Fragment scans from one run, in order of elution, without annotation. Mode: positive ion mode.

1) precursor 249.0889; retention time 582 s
69.034;200 | 79.055;121 | 81.070;182 | 85.029;189 | 98.976;252 | 98.984;999 | 107.050;169 | 107.086;344 | 116.986;183 | 131.002;109 | 133.101;197 | 134.996;112 | 137.096;209 | 158.996;293 | 173.012;197 | 177.007;245 | 191.023;127 | 191.143;316

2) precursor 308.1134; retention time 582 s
67.055;182 | 69.071;268 | 81.070;532 | 85.029;484 | 93.070;286 | 95.086;371 | 97.029;241 | 103.039;195 | 107.086;327 | 109.102;281 | 121.101;267 | 127.039;240 | 133.101;182 | 147.044;641 | 177.054;427 | 219.017;203 | 271.060;999 | 277.086;242

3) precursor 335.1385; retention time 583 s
69.034;121 | 81.070;110 | 85.029;126 | 93.070;101 | 95.086;112 | 97.029;105 | 107.086;232 | 109.101;122 | 114.092;128 | 121.101;165 | 133.101;999 | 137.096;504 | 149.132;164 | 173.132;91 | 177.055;93 | 191.143;316 | 277.086;115 | 305.080;221

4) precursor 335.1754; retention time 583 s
69.034;132 | 69.070;108 | 81.070;107 | 85.029;116 | 95.086;129 | 105.070;102 | 107.086;182 | 109.029;115 | 109.102;173 | 114.092;119 | 121.101;131 | 122.060;104 | 133.101;999 | 135.080;104 | 137.096;449 | 149.133;177 | 191.143;308 | 305.082;196

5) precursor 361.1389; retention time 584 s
69.034;40 | 69.070;80 | 70.066;45 | 86.097;35 | 95.086;34 | 96.081;82 | 97.029;34 | 109.029;37 | 114.092;65 | 127.039;36 | 137.060;34 | 146.060;34 | 237.143;59 | 293.685;196 | 294.186;120 | 350.226;149 | 350.728;115 | 359.233;999

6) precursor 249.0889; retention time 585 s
69.034;151 | 79.055;96 | 81.070;142 | 85.029;147 | 93.070;89 | 98.976;204 | 98.984;999 | 107.049;122 | 107.086;267 | 116.986;165 | 133.101;151 | 137.096;134 | 145.101;109 | 158.996;207 | 173.012;150 | 177.007;170 | 187.112;110 | 191.143;218

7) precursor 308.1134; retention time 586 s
67.055;164 | 69.071;207 | 81.034;189 | 81.070;430 | 85.029;591 | 93.071;232 | 95.086;341 | 97.029;228 | 103.039;285 | 107.086;287 | 109.102;277 | 114.092;399 | 121.101;204 | 127.039;306 | 147.044;999 | 177.055;587 | 271.060;670 | 277.086;207

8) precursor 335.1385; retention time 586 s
69.034;162 | 70.066;156 | 81.070;181 | 97.065;162 | 107.086;281 | 109.029;200 | 109.102;223 | 114.092;203 | 121.102;159 | 133.101;999 | 137.060;237 | 137.096;557 | 140.071;189 | 149.132;192 | 191.143;330 | 271.168;183 | 301.070;240 | 305.081;437

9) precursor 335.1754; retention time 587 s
69.034;180 | 69.070;169 | 70.066;180 | 81.070;176 | 97.065;220 | 107.086;307 | 109.029;156 | 109.102;237 | 114.092;199 | 121.101;182 | 133.101;999 | 137.060;204 | 137.096;578 | 140.070;173 | 177.055;155 | 191.143;275 | 301.070;373 | 305.080;486

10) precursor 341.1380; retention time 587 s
69.071;38 | 96.081;90 | 113.108;63 | 114.092;999 | 115.095;73 | 137.060;168 | 151.039;32 | 175.075;34 | 177.055;49 | 187.076;48 | 191.070;32 | 209.165;144 | 226.191;53 | 228.159;83 | 291.102;53 | 322.249;97 | 339.276;33

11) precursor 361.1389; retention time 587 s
69.034;56 | 69.071;108 | 70.065;50 | 81.034;53 | 81.070;49 | 85.029;63 | 86.097;68 | 91.055;49 | 96.081;62 | 99.044;53 | 109.029;75 | 114.092;237 | 237.144;91 | 293.686;240 | 294.187;151 | 350.226;144 | 350.728;136 | 359.233;999

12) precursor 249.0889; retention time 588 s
69.034;142 | 81.070;120 | 85.029;156 | 98.976;196 | 98.984;999 | 107.049;104 | 107.086;207 | 116.986;161 | 121.101;102 | 133.101;106 | 134.997;80 | 137.096;92 | 145.101;88 | 158.997;195 | 173.012;124 | 177.007;148 | 187.111;88 | 191.143;164

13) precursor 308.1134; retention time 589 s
69.071;212 | 81.070;308 | 85.029;416 | 93.070;162 | 95.086;309 | 97.029;152 | 99.081;205 | 103.039;153 | 105.070;132 | 107.086;205 | 109.101;216 | 114.092;412 | 121.101;190 | 127.039;238 | 147.044;999 | 177.054;354 | 271.060;361 | 277.086;169

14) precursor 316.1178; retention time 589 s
69.071;135 | 79.055;46 | 81.070;35 | 96.081;259 | 107.086;31 | 114.092;999 | 115.095;74 | 133.101;36 | 137.096;31 | 198.112;45 | 209.165;50 | 216.123;31 | 237.143;39 | 293.686;48 | 301.070;100 | 302.042;59

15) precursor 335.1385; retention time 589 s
69.071;273 | 70.066;317 | 81.071;294 | 85.029;221 | 97.065;579 | 107.086;256 | 109.029;349 | 109.102;274 | 114.092;786 | 121.101;261 | 133.101;959 | 137.059;222 | 137.096;577 | 188.071;200 | 191.143;259 | 199.079;279 | 301.070;999 | 305.080;545

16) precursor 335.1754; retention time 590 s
69.071;339 | 70.066;313 | 81.071;315 | 95.086;238 | 97.065;611 | 107.086;281 | 109.029;299 | 109.101;353 | 114.092;821 | 121.101;268 | 133.101;999 | 137.060;245 | 137.096;618 | 188.070;235 | 191.142;308 | 199.078;224 | 301.070;760 | 305.081;702

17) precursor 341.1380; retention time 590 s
69.071;38 | 96.081;75 | 113.108;53 | 114.092;999 | 115.095;69 | 137.060;127 | 177.055;44 | 187.075;41 | 209.165;112 | 226.191;42 | 227.175;30 | 228.159;82 | 291.101;46 | 322.248;77

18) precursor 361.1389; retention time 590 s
69.071;238 | 70.066;113 | 85.029;58 | 86.097;113 | 93.070;92 | 96.081;165 | 109.028;139 | 114.092;500 | 121.101;96 | 137.060;113 | 151.039;89 | 237.144;58 | 293.686;190 | 294.187;160 | 350.228;122 | 350.727;144 | 359.192;60 | 359.233;999

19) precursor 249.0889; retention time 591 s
69.034;117 | 81.034;77 | 81.070;82 | 85.029;126 | 93.070;67 | 98.976;140 | 98.985;999 | 107.086;134 | 116.986;144 | 121.101;98 | 127.039;75 | 133.101;71 | 134.997;69 | 158.996;147 | 167.107;95 | 173.012;84 | 177.007;115 | 191.143;120

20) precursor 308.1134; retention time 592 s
59.050;285 | 69.071;369 | 79.055;250 | 81.070;603 | 85.029;506 | 93.070;362 | 95.086;396 | 99.081;441 | 103.040;262 | 107.086;399 | 109.102;258 | 114.092;662 | 119.086;258 | 121.101;297 | 127.039;278 | 147.044;999 | 177.055;458 | 271.060;592

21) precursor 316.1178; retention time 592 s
69.071;145 | 79.055;44 | 83.050;47 | 96.081;268 | 97.065;34 | 114.092;999 | 115.095;73 | 195.029;35 | 209.165;52 | 237.143;42 | 289.150;37 | 293.685;47 | 301.071;42 | 302.042;47

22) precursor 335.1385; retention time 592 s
69.034;281 | 69.071;422 | 70.066;342 | 81.070;328 | 93.070;283 | 95.086;244 | 97.065;719 | 107.086;276 | 109.028;294 | 109.101;254 | 114.092;999 | 121.101;338 | 133.101;918 | 137.060;381 | 137.096;532 | 191.143;281 | 301.070;470 | 305.081;746

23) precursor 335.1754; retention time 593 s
69.071;563 | 70.066;562 | 81.071;430 | 85.029;369 | 95.086;400 | 97.065;550 | 105.070;284 | 107.086;351 | 109.029;362 | 109.101;311 | 114.092;999 | 133.101;884 | 137.060;304 | 137.097;535 | 177.055;282 | 277.086;311 | 301.070;569 | 305.081;804

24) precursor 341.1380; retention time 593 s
69.071;39 | 96.081;87 | 113.108;44 | 114.092;999 | 115.095;74 | 137.060;110 | 151.039;30 | 177.055;45 | 187.075;34 | 209.165;111 | 226.191;44 | 227.175;34 | 228.159;83 | 291.101;40 | 322.249;83

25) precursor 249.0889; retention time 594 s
69.034;103 | 81.034;91 | 81.070;90 | 85.029;118 | 97.029;64 | 98.976;141 | 98.985;999 | 107.049;63 | 107.086;138 | 116.986;128 | 121.101;75 | 127.039;72 | 133.101;97 | 137.096;75 | 158.996;147 | 173.012;93 | 177.007;119 | 191.143;106

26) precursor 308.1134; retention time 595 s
59.050;331 | 67.055;277 | 69.071;374 | 81.070;783 | 85.029;580 | 93.070;448 | 95.086;512 | 99.081;999 | 107.086;434 | 109.101;365 | 114.092;477 | 119.086;282 | 121.101;400 | 127.039;284 | 133.101;309 | 147.044;949 | 177.054;503 | 271.060;624

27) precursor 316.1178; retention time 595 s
69.071;163 | 79.055;46 | 81.070;38 | 83.050;57 | 96.081;242 | 97.065;53 | 114.092;999 | 115.095;73 | 198.113;30 | 209.165;49 | 237.143;37 | 293.685;50 | 302.042;49

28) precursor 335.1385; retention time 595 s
69.071;604 | 70.066;999 | 86.097;105 | 97.065;166 | 130.065;257 | 150.055;549 | 159.092;215 | 166.050;131 | 170.060;101 | 202.122;78 | 203.117;92 | 218.117;252 | 228.102;117 | 246.112;189 | 287.102;67 | 299.102;69 | 316.202;103 | 317.113;108

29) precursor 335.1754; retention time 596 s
69.071;553 | 70.066;999 | 86.097;114 | 97.065;165 | 130.065;270 | 150.055;507 | 159.092;207 | 166.050;128 | 170.060;88 | 202.122;75 | 203.117;114 | 218.117;210 | 228.102;101 | 246.112;153 | 287.102;61 | 299.103;60 | 316.201;107 | 317.112;101

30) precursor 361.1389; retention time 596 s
69.034;122 | 69.070;174 | 70.066;233 | 81.034;127 | 81.070;104 | 85.029;110 | 86.097;111 | 95.086;117 | 97.029;142 | 107.086;101 | 109.029;126 | 114.091;300 | 137.059;91 | 159.080;94 | 293.685;154 | 350.227;159 | 359.192;274 | 359.233;999

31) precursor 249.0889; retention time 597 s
69.034;109 | 81.034;99 | 81.070;105 | 85.029;114 | 98.976;160 | 98.984;999 | 107.049;84 | 107.086;141 | 116.986;129 | 119.086;78 | 121.065;65 | 121.102;64 | 133.101;135 | 145.101;69 | 158.996;145 | 173.012;113 | 177.007;124 | 191.143;87

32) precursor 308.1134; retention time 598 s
67.055;215 | 81.070;605 | 85.029;409 | 93.070;319 | 95.086;384 | 99.081;999 | 107.086;347 | 109.102;245 | 114.092;268 | 119.086;278 | 121.101;307 | 127.075;273 | 133.101;271 | 147.044;648 | 177.055;356 | 271.060;384 | 273.185;225 | 291.195;249

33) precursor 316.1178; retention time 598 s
69.071;185 | 70.066;119 | 79.055;56 | 81.070;48 | 83.050;127 | 96.081;260 | 97.065;56 | 98.976;37 | 114.092;999 | 115.095;64 | 133.101;39 | 195.029;43 | 209.164;47 | 219.019;37 | 237.144;43 | 293.686;50 | 301.071;79 | 302.043;62

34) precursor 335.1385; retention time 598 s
69.071;435 | 70.066;999 | 86.097;100 | 97.065;108 | 130.065;277 | 150.055;399 | 159.092;215 | 166.050;98 | 170.060;101 | 202.123;57 | 203.118;113 | 218.117;190 | 220.097;69 | 228.102;85 | 246.112;137 | 249.123;58 | 316.202;113 | 317.113;79

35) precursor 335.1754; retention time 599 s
69.071;426 | 70.066;999 | 86.097;112 | 97.065;105 | 114.092;58 | 130.065;285 | 150.055;395 | 159.092;224 | 166.050;89 | 170.060;98 | 202.122;56 | 203.118;113 | 218.117;179 | 220.097;55 | 228.102;86 | 246.112;138 | 316.201;116 | 317.113;85

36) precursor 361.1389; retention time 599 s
69.034;213 | 69.071;352 | 70.066;986 | 81.034;234 | 81.070;217 | 85.029;196 | 95.086;168 | 97.029;189 | 107.086;185 | 109.029;222 | 114.092;754 | 120.081;172 | 130.066;407 | 137.060;200 | 159.091;158 | 293.686;202 | 359.193;306 | 359.232;999

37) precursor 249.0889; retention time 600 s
69.034;102 | 81.034;93 | 81.070;103 | 85.029;111 | 93.070;73 | 98.976;142 | 98.985;999 | 107.050;81 | 107.086;134 | 116.986;128 | 127.039;66 | 133.101;93 | 134.996;72 | 145.101;68 | 158.996;139 | 173.012;92 | 177.007;103 | 191.143;91

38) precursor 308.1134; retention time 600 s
69.071;274 | 79.055;259 | 81.070;721 | 85.029;603 | 93.070;415 | 95.086;553 | 97.029;434 | 99.081;999 | 107.086;384 | 109.101;291 | 119.086;278 | 121.101;368 | 127.075;246 | 135.117;259 | 147.044;811 | 177.054;664 | 271.060;258 | 291.194;306

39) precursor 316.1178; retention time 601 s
69.034;69 | 69.071;227 | 70.066;119 | 79.055;81 | 81.070;85 | 83.050;182 | 95.086;79 | 96.081;239 | 98.976;81 | 109.101;57 | 114.092;999 | 115.095;75 | 116.986;63 | 153.018;66 | 177.007;63 | 219.018;71 | 301.070;151 | 302.042;63

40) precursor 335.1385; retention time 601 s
69.071;432 | 70.066;999 | 86.097;109 | 97.065;108 | 114.092;300 | 130.065;242 | 150.055;340 | 159.092;220 | 166.050;92 | 170.060;83 | 202.122;56 | 203.118;106 | 218.117;152 | 228.102;77 | 246.112;128 | 249.124;59 | 316.202;122 | 317.113;81

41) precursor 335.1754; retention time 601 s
69.071;419 | 70.066;999 | 86.097;107 | 97.065;116 | 114.092;336 | 130.065;273 | 150.055;360 | 159.092;231 | 166.050;73 | 170.060;96 | 203.118;106 | 218.117;177 | 220.096;63 | 228.102;82 | 246.112;123 | 249.123;63 | 316.202;101 | 317.113;83

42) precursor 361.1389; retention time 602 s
69.034;194 | 69.071;352 | 70.066;679 | 81.034;173 | 81.070;181 | 85.029;227 | 95.086;166 | 97.029;247 | 97.065;170 | 107.086;200 | 109.029;205 | 109.101;177 | 114.092;932 | 127.039;232 | 130.065;220 | 350.228;181 | 359.192;220 | 359.232;999

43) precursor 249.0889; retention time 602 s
69.034;90 | 81.034;72 | 81.070;85 | 85.029;136 | 97.029;62 | 98.976;164 | 98.984;999 | 107.086;86 | 116.986;133 | 127.039;68 | 128.986;78 | 134.996;76 | 145.101;68 | 150.991;63 | 158.997;102 | 177.007;79 | 187.112;74 | 249.090;130

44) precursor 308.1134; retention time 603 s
67.055;240 | 69.071;364 | 81.070;553 | 85.029;544 | 93.070;410 | 95.086;336 | 97.029;414 | 99.081;648 | 107.086;302 | 109.101;293 | 119.086;274 | 121.101;307 | 133.101;207 | 147.044;848 | 177.055;999 | 229.015;759 | 247.025;546 | 291.194;216

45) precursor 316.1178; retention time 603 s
55.055;73 | 69.034;156 | 69.071;458 | 70.066;77 | 81.071;73 | 83.050;181 | 95.086;67 | 96.081;271 | 98.976;70 | 114.092;999 | 115.095;72 | 122.060;85 | 195.029;149 | 219.018;78 | 231.017;72 | 249.028;190 | 301.070;159 | 302.042;79

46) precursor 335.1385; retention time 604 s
69.071;496 | 70.066;999 | 86.097;112 | 97.065;139 | 114.092;573 | 130.065;265 | 150.055;437 | 159.092;225 | 166.050;94 | 170.060;114 | 202.123;67 | 203.118;100 | 218.118;170 | 228.102;91 | 246.113;134 | 249.123;64 | 316.202;101 | 317.113;78

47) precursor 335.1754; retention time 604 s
69.071;477 | 70.066;999 | 86.097;110 | 97.065;134 | 114.092;551 | 130.065;270 | 150.055;399 | 159.092;227 | 166.050;100 | 170.060;87 | 203.118;100 | 218.118;179 | 228.102;82 | 246.112;125 | 249.123;68 | 305.080;69 | 316.202;109 | 317.113;75

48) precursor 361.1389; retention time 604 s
69.034;193 | 69.071;310 | 70.066;495 | 81.034;219 | 81.070;191 | 83.050;375 | 85.029;323 | 93.070;198 | 95.086;176 | 97.029;199 | 105.034;178 | 107.049;195 | 109.028;271 | 114.091;999 | 127.039;285 | 177.054;181 | 293.685;203 | 359.232;660

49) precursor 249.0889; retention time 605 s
69.034;111 | 81.034;82 | 81.070;65 | 85.029;158 | 87.008;59 | 97.029;65 | 98.976;179 | 98.984;999 | 107.086;60 | 109.029;60 | 116.986;140 | 127.039;84 | 128.986;85 | 133.101;60 | 134.997;64 | 158.996;82 | 170.997;74 | 249.090;317

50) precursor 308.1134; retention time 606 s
67.055;83 | 69.070;104 | 71.050;67 | 81.070;175 | 85.029;161 | 93.070;137 | 95.086;121 | 97.029;111 | 99.081;166 | 107.086;93 | 109.101;84 | 119.086;73 | 121.101;88 | 147.044;999 | 177.055;226 | 229.015;506 | 247.025;321 | 285.041;66

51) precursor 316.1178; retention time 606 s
67.055;59 | 69.034;91 | 69.071;318 | 79.055;69 | 81.070;73 | 83.050;141 | 95.086;59 | 96.081;246 | 107.086;65 | 114.092;999 | 115.095;61 | 122.060;97 | 195.029;120 | 229.014;62 | 249.028;106 | 293.685;68 | 301.071;101 | 302.042;65

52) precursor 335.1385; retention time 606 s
69.071;469 | 70.066;999 | 86.097;132 | 96.081;92 | 97.065;183 | 114.092;661 | 130.065;282 | 150.055;384 | 159.092;173 | 166.050;93 | 170.060;102 | 203.118;83 | 218.117;197 | 228.102;80 | 246.112;137 | 305.080;83 | 316.202;112 | 317.113;89

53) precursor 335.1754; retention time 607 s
69.071;484 | 70.066;999 | 86.097;115 | 96.081;84 | 97.065;158 | 109.029;77 | 114.092;699 | 130.065;274 | 150.055;411 | 159.092;214 | 166.050;82 | 170.060;80 | 203.117;91 | 218.118;175 | 246.112;125 | 305.080;97 | 316.202;116 | 317.114;84

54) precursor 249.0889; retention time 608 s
69.034;116 | 81.034;113 | 81.070;68 | 85.029;164 | 87.008;61 | 93.070;59 | 97.029;76 | 98.985;999 | 107.086;62 | 109.029;71 | 116.986;100 | 127.039;151 | 134.996;52 | 150.991;60 | 158.997;67 | 177.007;62 | 200.984;52 | 249.090;274

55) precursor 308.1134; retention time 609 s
67.055;84 | 69.070;71 | 81.070;181 | 85.029;186 | 93.070;127 | 95.086;110 | 97.029;82 | 99.081;203 | 107.086;99 | 109.101;95 | 119.086;72 | 121.101;84 | 133.101;68 | 147.044;999 | 177.055;160 | 229.015;348 | 247.025;217 | 291.195;67

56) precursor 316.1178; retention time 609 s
55.055;67 | 69.034;90 | 69.071;303 | 79.055;66 | 81.071;92 | 83.050;153 | 95.086;82 | 96.081;279 | 98.976;70 | 109.101;76 | 114.092;999 | 122.060;149 | 158.997;74 | 195.029;119 | 198.113;137 | 249.027;81 | 301.071;97 | 302.043;119

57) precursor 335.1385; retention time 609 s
69.071;576 | 70.066;999 | 85.029;89 | 86.097;199 | 97.065;203 | 114.092;580 | 127.039;94 | 130.065;317 | 150.055;443 | 159.092;227 | 166.050;101 | 170.060;96 | 203.117;92 | 218.118;205 | 228.102;97 | 246.112;135 | 305.081;95 | 316.201;115

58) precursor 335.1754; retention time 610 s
69.071;545 | 70.066;999 | 85.029;86 | 86.097;158 | 96.081;95 | 97.065;200 | 109.029;92 | 114.092;590 | 130.065;276 | 150.055;424 | 159.092;233 | 166.050;95 | 203.118;93 | 218.118;182 | 220.098;84 | 246.112;142 | 305.082;129 | 316.202;116

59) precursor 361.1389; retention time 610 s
69.034;325 | 69.071;558 | 70.066;516 | 81.034;225 | 81.070;264 | 83.050;248 | 85.029;356 | 93.070;263 | 95.086;281 | 97.029;341 | 109.029;234 | 114.092;999 | 127.039;351 | 133.101;241 | 137.060;341 | 198.112;242 | 359.188;288 | 359.233;700

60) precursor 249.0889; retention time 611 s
69.034;180 | 81.034;192 | 81.070;73 | 85.029;208 | 87.008;79 | 97.029;95 | 98.985;999 | 99.044;61 | 107.049;59 | 107.086;56 | 109.029;113 | 116.986;87 | 127.039;258 | 133.101;56 | 134.997;55 | 150.991;56 | 158.996;60 | 249.090;213

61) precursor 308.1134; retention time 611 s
67.055;143 | 71.050;129 | 79.055;142 | 81.070;316 | 85.029;270 | 93.070;226 | 95.086;174 | 97.029;189 | 99.081;507 | 107.086;179 | 109.101;147 | 119.086;132 | 121.101;163 | 147.044;999 | 177.055;320 | 229.015;429 | 247.025;242 | 291.195;182

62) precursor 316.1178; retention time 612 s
55.055;108 | 69.034;123 | 69.071;359 | 70.066;109 | 81.071;154 | 83.050;386 | 85.029;128 | 95.086;127 | 96.081;249 | 97.065;121 | 109.101;126 | 114.092;999 | 122.060;299 | 195.029;176 | 198.112;164 | 213.091;113 | 301.071;112 | 302.042;127

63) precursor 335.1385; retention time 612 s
69.071;524 | 70.066;999 | 81.070;92 | 85.029;81 | 86.097;134 | 97.065;198 | 114.092;456 | 130.065;262 | 150.055;412 | 159.092;257 | 166.050;98 | 203.118;94 | 218.118;150 | 228.101;99 | 246.112;139 | 305.081;99 | 316.201;123 | 317.113;100

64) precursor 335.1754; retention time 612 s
69.071;538 | 70.066;999 | 86.097;161 | 97.065;184 | 109.029;92 | 114.092;388 | 127.039;85 | 130.065;259 | 150.055;425 | 159.092;266 | 166.050;89 | 170.059;98 | 203.118;99 | 218.117;218 | 228.102;82 | 246.113;121 | 316.201;98 | 317.113;111

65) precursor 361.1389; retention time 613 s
69.034;296 | 69.071;403 | 70.066;509 | 81.071;368 | 83.049;261 | 85.029;241 | 95.086;224 | 97.029;288 | 97.065;228 | 109.028;277 | 109.101;229 | 114.092;999 | 119.086;294 | 133.101;231 | 135.117;227 | 137.059;294 | 359.188;317 | 359.232;692

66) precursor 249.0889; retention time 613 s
69.034;178 | 81.034;191 | 81.070;74 | 85.029;235 | 87.008;70 | 95.086;67 | 97.029;97 | 98.985;999 | 99.044;66 | 107.086;70 | 109.029;108 | 109.101;61 | 116.986;97 | 127.039;293 | 131.086;68 | 133.101;59 | 158.996;72 | 249.090;166

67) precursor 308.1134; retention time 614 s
67.055;220 | 71.050;227 | 81.070;510 | 85.029;616 | 93.070;347 | 95.086;277 | 97.029;324 | 99.081;822 | 107.086;277 | 109.065;216 | 119.086;210 | 121.101;265 | 127.075;223 | 147.044;999 | 177.055;549 | 229.015;316 | 273.185;242 | 291.195;270

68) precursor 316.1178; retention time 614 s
67.055;203 | 69.034;204 | 69.071;558 | 70.066;215 | 81.071;314 | 83.050;488 | 95.086;213 | 96.081;280 | 109.101;301 | 114.092;999 | 122.060;641 | 153.055;181 | 195.028;241 | 198.113;180 | 219.018;214 | 301.070;236 | 302.042;204 | 311.139;237

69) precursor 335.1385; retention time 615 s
69.071;553 | 70.066;999 | 86.097;149 | 97.065;178 | 114.092;391 | 130.065;270 | 147.044;87 | 150.055;422 | 159.092;239 | 166.050;101 | 170.060;79 | 203.118;89 | 218.117;201 | 220.097;82 | 228.102;83 | 246.112;144 | 305.081;97 | 316.202;104

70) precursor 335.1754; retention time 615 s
69.071;519 | 70.066;999 | 86.097;169 | 97.065;179 | 114.092;413 | 130.065;270 | 147.044;92 | 150.055;474 | 159.092;201 | 166.050;97 | 170.060;82 | 203.118;84 | 218.118;233 | 228.101;94 | 246.113;150 | 305.081;81 | 316.200;114 | 317.113;92

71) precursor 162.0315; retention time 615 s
61.029;225 | 72.081;377 | 85.029;378 | 91.055;159 | 93.070;155 | 103.055;270 | 105.070;727 | 107.086;292 | 119.086;644 | 121.101;172 | 131.049;999 | 133.065;353 | 133.101;229 | 135.044;383 | 143.086;154 | 144.081;188 | 145.029;230 | 147.044;177

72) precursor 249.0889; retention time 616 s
69.034;157 | 81.034;185 | 81.070;82 | 85.029;175 | 93.070;74 | 95.050;65 | 95.086;83 | 97.029;82 | 98.985;999 | 107.050;68 | 109.029;85 | 109.101;59 | 116.986;73 | 121.065;58 | 127.039;191 | 131.086;55 | 158.997;73 | 249.091;114

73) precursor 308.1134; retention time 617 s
67.055;316 | 79.055;307 | 81.070;710 | 85.029;750 | 93.070;500 | 95.086;418 | 97.029;344 | 99.081;999 | 107.086;385 | 109.101;297 | 119.086;332 | 121.101;393 | 133.101;300 | 147.044;979 | 177.055;635 | 229.015;316 | 273.184;298 | 291.195;431

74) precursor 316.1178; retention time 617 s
67.055;253 | 69.034;300 | 69.071;617 | 81.070;221 | 83.050;416 | 85.029;209 | 86.097;184 | 95.086;236 | 96.081;254 | 97.029;168 | 109.029;163 | 109.101;213 | 114.092;999 | 122.060;722 | 137.060;164 | 140.070;178 | 195.029;187 | 302.043;207

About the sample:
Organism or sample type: Glycine max
Instrument: Q Exactive
Sample: method: positive ion mode, Q Exactive, MS2
Title: Glycine max (soybean)-MS2
Tags: Soybean
